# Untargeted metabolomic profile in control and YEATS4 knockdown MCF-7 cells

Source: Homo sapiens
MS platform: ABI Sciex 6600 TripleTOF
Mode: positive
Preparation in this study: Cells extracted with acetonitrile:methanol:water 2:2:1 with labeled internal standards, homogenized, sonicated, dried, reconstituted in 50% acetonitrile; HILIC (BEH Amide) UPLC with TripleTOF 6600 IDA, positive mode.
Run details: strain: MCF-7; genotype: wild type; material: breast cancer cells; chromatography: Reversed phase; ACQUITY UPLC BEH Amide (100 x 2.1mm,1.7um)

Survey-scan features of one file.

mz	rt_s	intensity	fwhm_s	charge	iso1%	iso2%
170.098	148	1.1e4	7	-	-	-
98.978	148	8.3e3	14	-	-	-
502.410	148	7.8e3	3	-	-	-
110.074	148	7.0e3	9	-	-	-
386.057	148	6.2e3	7	-	-	-
192.108	148	2.7e3	12	-	-	-
166.078	148	1.2e4	5	-	-	-
386.341	148	1.2e4	5	1	27	5
238.116	148	4.3e3	11	-	-	-
521.113	148	3.2e3	3	1	25	-
550.375	148	1.6e3	4	-	-	-
309.138	149	4.6e3	4	-	-	-
472.361	149	4.4e3	3	1	42	-
92.026	149	3.8e3	4	-	-	-
536.429	149	2.5e3	14	1	35	-
394.321	149	2.4e3	17	-	-	-
454.406	149	9.6e3	3	1	34	-
158.049	149	5.6e3	4	-	-	-
94.042	149	3.9e3	5	-	-	-
729.620	149	3.1e3	8	-	-	-
182.196	149	1.9e3	7	-	-	-
171.102	149	1.6e3	7	-	-	-
448.362	150	8.0e3	4	1	42	-
71.954	150	2.4e3	12	-	-	-
524.354	150	2.2e3	4	-	-	-
282.083	150	1.9e3	5	-	-	-
442.405	150	1.7e3	2	-	-	-
109.054	151	1.4e4	6	-	-	-
392.307	151	6.2e3	6	1	28	-
440.394	151	1.8e3	5	-	-	-
271.127	151	7.1e3	6	-	-	-
741.562	151	3.8e3	4	1	67	-
453.361	151	3.1e3	6	-	-	-
345.146	151	2.7e3	8	-	-	-
699.573	151	2.2e3	8	-	-	-
126.069	151	2.0e3	4	-	-	-
444.337	151	2.0e3	4	-	-	-
546.349	151	1.6e3	2	-	-	-
728.558	151	1.6e3	5	-	-	-
456.338	152	1.1e4	3	1	27	-
